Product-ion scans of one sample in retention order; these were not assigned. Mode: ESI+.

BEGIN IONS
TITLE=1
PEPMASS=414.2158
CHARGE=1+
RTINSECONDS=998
214.1801 18
270.2424 10
414.2148 999
END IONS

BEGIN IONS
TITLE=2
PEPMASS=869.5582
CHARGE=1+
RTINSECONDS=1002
72.8768 69
88.9495 51
89.0519 60
89.9718 63
113.8707 84
117.9296 77
126.0749 60
134.8588 79
138.1778 80
234.2709 82
277.2309 75
312.1885 70
313.3819 70
455.4893 106
537.8364 84
869.5604 999
END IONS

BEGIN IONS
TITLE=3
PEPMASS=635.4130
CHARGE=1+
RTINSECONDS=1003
66.0365 8
78.0318 7
87.0441 11
88.0836 7
89.0596 17
89.9716 11
133.0862 13
189.0236 7
287.0005 9
323.1927 8
346.3384 8
379.8929 8
412.9791 9
635.4132 999
END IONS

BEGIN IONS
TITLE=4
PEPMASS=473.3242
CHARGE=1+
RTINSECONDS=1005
116.0706 5
138.1063 8
138.1126 6
148.8606 5
154.9280 5
178.1289 6
192.9008 5
377.6934 5
411.6852 6
432.3087 10
455.4667 7
463.2425 6
473.3246 999
END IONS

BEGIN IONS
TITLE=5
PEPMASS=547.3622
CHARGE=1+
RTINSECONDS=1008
59.0033 8
62.9557 9
89.0596 16
89.9689 8
119.0016 8
120.9956 10
133.0859 33
181.9276 12
206.8011 9
396.9264 10
455.4668 13
515.9105 11
547.3600 999
END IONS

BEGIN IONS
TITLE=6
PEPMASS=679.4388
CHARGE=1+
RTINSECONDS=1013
62.8974 14
71.0852 15
89.0596 28
113.8710 21
139.1703 15
140.0210 20
152.8501 19
162.9475 17
299.2021 17
455.4762 21
463.2422 19
567.5844 28
581.4072 20
594.5012 19
679.4376 999
END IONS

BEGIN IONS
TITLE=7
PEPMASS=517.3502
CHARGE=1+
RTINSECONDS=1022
65.0129 11
113.8685 11
133.0809 12
142.8415 10
154.0279 11
167.0468 11
192.0781 11
239.2908 12
322.0567 12
348.7904 10
403.7600 12
417.7552 11
455.4626 17
461.9839 12
463.2635 14
474.8585 12
517.3443 999
END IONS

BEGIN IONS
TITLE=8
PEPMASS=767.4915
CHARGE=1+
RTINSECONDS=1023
57.0165 31
60.9610 33
76.0142 34
80.8999 36
84.1032 41
87.0442 61
89.0596 70
89.9667 43
101.0048 41
155.9892 43
332.8933 49
391.7986 46
442.2510 55
446.0988 50
455.4731 68
597.8676 53
654.4350 49
767.4882 999
END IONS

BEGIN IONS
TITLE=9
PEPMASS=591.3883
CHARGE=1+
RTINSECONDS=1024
89.0598 30
89.9901 11
91.0173 11
130.1693 13
137.9303 14
137.9667 13
168.9513 15
180.9864 16
208.0316 16
220.0792 14
297.1436 13
297.2562 13
311.3792 15
326.2753 13
355.3246 16
358.3712 18
438.8055 13
455.4789 20
507.2767 14
591.3876 999
END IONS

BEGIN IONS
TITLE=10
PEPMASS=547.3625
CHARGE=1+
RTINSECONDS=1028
50.0146 6
58.0682 7
83.9890 7
87.9737 7
89.0597 45
89.9689 9
156.8262 10
177.9522 8
209.0482 15
221.0613 8
293.1416 14
309.1195 9
325.0268 8
357.1929 8
504.0641 9
547.3605 999
END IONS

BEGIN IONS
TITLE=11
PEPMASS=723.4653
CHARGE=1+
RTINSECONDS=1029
60.0559 43
75.9431 30
77.9696 38
89.9682 34
121.0001 39
153.1768 34
161.0991 34
169.8772 36
213.0774 39
220.0883 42
224.8193 36
233.7637 39
283.8308 45
292.9247 42
309.3412 41
365.9406 44
370.9020 38
432.6966 37
449.2942 39
455.4809 53
476.8774 50
565.2195 47
568.4913 53
723.4648 999
END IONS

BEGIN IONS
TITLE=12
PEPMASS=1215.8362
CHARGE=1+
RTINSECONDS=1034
109.0860 23
110.1089 21
113.8674 22
122.1209 19
126.1419 16
130.9595 21
140.0286 34
179.9636 19
263.1981 23
313.1802 735
314.1063 18
376.1152 20
415.9032 21
455.4745 28
464.4901 21
466.6899 23
553.3893 999
554.3933 143
614.7831 23
685.4344 39
687.0693 26
920.0461 25
1039.7373 22
END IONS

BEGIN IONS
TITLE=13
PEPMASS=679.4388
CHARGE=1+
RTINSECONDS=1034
58.0248 11
72.8750 14
83.0010 11
89.0597 32
89.9695 15
113.8680 18
133.0860 21
133.9044 14
209.1815 15
215.2673 15
224.8629 14
304.2490 17
369.0767 16
399.2359 15
425.7481 20
583.1075 17
679.4388 999
END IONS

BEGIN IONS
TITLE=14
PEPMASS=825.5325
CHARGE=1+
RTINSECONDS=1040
78.9552 43
85.9772 51
89.9671 85
113.8642 92
156.8371 54
162.1295 59
193.0617 63
194.2047 62
244.8328 56
280.8397 59
339.0919 54
344.9618 57
412.1290 66
417.1136 63
426.7172 66
455.4756 87
509.6217 77
517.7929 71
539.7782 64
600.3465 68
686.3664 74
809.7114 106
825.5342 999
END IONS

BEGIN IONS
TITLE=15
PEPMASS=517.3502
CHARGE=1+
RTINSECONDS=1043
52.9465 6
53.0377 6
61.8846 6
65.9966 6
72.8759 8
99.9965 7
113.8661 8
138.1620 10
160.0695 7
192.9703 11
220.8497 9
437.4227 8
458.2901 8
471.3529 10
517.3507 999
END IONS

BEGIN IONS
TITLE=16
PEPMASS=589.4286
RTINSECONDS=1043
72.8767 15
97.9614 13
113.8691 15
163.1488 15
289.6872 14
342.0811 14
380.3811 14
407.7648 16
428.6869 16
475.6926 16
589.4297 999
END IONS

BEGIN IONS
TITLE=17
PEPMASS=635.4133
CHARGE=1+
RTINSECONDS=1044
80.9405 23
89.0596 37
130.0448 29
137.8846 21
140.0112 24
140.0521 23
164.0916 23
246.0049 25
313.9765 26
455.4813 28
478.8596 28
545.7980 25
581.9778 24
589.7935 26
599.0928 24
635.4120 999
END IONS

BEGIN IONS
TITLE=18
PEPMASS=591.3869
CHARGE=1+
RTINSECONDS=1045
89.0598 21
89.9667 10
89.9693 9
113.8645 11
126.9290 9
133.0861 13
158.1424 8
255.0458 9
265.2161 9
288.6958 12
293.1768 9
307.7356 10
385.9156 9
406.8235 9
427.7408 10
455.4640 12
463.2963 13
476.9073 14
591.3870 999
END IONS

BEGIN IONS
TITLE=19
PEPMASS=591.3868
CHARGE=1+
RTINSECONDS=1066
52.9686 7
72.8745 8
89.0596 20
89.9698 10
113.8688 11
133.0857 15
149.8392 10
165.9220 8
185.9353 9
193.0495 14
290.9076 12
363.2580 11
451.3240 12
451.7775 11
455.4831 16
476.7040 16
528.9407 11
591.3868 999
END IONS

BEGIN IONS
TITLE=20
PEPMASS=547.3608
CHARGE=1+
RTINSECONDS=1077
70.8850 5
89.0597 12
89.9670 6
113.8668 6
133.0858 10
474.4671 5
547.3604 999
END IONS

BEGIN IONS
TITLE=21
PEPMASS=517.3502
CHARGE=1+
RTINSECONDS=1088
54.0002 8
75.9059 8
86.9467 8
131.9570 9
178.2089 8
221.9395 11
228.1223 9
232.7397 9
235.9830 9
263.1880 8
455.4851 13
517.3507 999
END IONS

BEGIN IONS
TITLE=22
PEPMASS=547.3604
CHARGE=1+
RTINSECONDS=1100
56.9728 10
63.0078 9
73.9731 9
82.9533 10
89.0595 17
113.8697 12
140.0480 16
140.0527 15
188.9011 13
228.7705 12
281.9825 12
418.9445 12
489.4130 11
547.3597 999
END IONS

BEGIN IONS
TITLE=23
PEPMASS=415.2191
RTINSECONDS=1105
84.0807 14
119.0855 14
201.1234 11
219.1338 13
302.1439 10
415.2185 999
END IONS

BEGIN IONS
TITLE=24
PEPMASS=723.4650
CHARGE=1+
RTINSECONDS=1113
56.9103 53
63.9500 65
66.0947 71
89.9698 98
113.8699 99
126.0795 68
138.1688 90
138.1743 86
192.9828 90
210.0933 73
246.1056 94
259.8316 86
325.9567 85
450.3752 98
463.2299 87
476.5428 117
522.2969 96
526.1779 86
723.4636 999
END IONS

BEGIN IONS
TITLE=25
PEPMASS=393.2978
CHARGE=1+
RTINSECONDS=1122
72.8759 6
78.1076 6
89.9703 10
95.1086 6
138.1327 7
160.1716 7
192.9287 9
229.0787 7
277.0191 7
281.1717 36
287.7029 7
305.2678 8
308.1985 7
311.1265 9
376.2587 365
393.2971 999
END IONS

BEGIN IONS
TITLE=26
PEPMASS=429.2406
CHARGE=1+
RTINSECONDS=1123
53.9167 345
59.9318 402
84.0807 867
92.9151 462
113.8664 523
146.0492 437
149.0455 647
201.1229 552
218.1845 493
219.1340 972
301.1417 586
357.7153 446
359.0286 999
END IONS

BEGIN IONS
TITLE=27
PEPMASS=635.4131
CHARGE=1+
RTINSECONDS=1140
52.9556 14
115.0867 19
133.0858 32
138.1836 21
148.8642 19
193.0077 20
195.1248 19
196.7905 22
196.7997 21
236.9680 21
255.1604 21
263.1293 19
284.1091 19
302.1323 19
339.7060 24
385.9229 23
567.2788 22
587.7632 22
592.7785 21
595.2603 22
635.4122 999
END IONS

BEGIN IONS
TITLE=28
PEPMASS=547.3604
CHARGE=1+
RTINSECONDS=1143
54.9334 8
82.0539 10
89.0597 21
89.9688 10
133.0858 11
140.0939 12
193.8580 10
209.0478 14
217.2294 12
233.0271 9
260.9879 11
352.8748 12
403.8597 10
455.4665 11
547.3609 999
END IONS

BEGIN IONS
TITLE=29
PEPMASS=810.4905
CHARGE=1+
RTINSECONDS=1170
60.0128 31
72.8760 33
87.0599 32
89.0597 42
89.9711 36
93.8911 31
142.1429 31
205.2629 35
307.0912 38
355.1411 38
437.1487 35
450.9233 36
454.1520 49
560.7219 42
610.3742 178
810.4934 999
END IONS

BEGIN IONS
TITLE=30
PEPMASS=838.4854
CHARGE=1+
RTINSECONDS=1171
62.9080 44
72.9991 53
73.9831 43
75.9588 51
113.8684 63
126.9874 59
298.0839 65
373.4314 60
379.1416 100
397.1531 640
398.1570 76
412.1407 92
414.1556 383
434.1473 62
455.4923 69
475.5159 65
475.5564 70
497.2690 90
565.8391 61
568.6335 65
596.3589 409
597.3623 86
606.1127 65
809.7794 83
838.4875 999
END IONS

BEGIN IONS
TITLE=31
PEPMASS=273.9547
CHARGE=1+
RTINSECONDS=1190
147.0330 33
169.0172 32
187.0277 41
190.9157 15
191.0592 13
191.9409 27
192.0331 15
192.9108 12
205.0383 12
205.0748 214
208.9550 12
209.9131 25
209.9517 58
210.0438 28
210.9509 74
214.9176 77
223.0854 57
228.0906 14
228.9608 13
231.8987 38
232.9282 143
232.9654 28
233.0696 999
233.9847 12
234.0731 29
250.9391 45
251.0802 187
255.9436 12
END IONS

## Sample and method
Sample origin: Micromonospora chokoriensis
Acquired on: Q Exactive
Sample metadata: method: Q Exactive; extract: Bligh and Dyer extraction, lower layer, methanol reconstituted; medium: A1 agar
Title: Micromonospora DesFerrioxamines
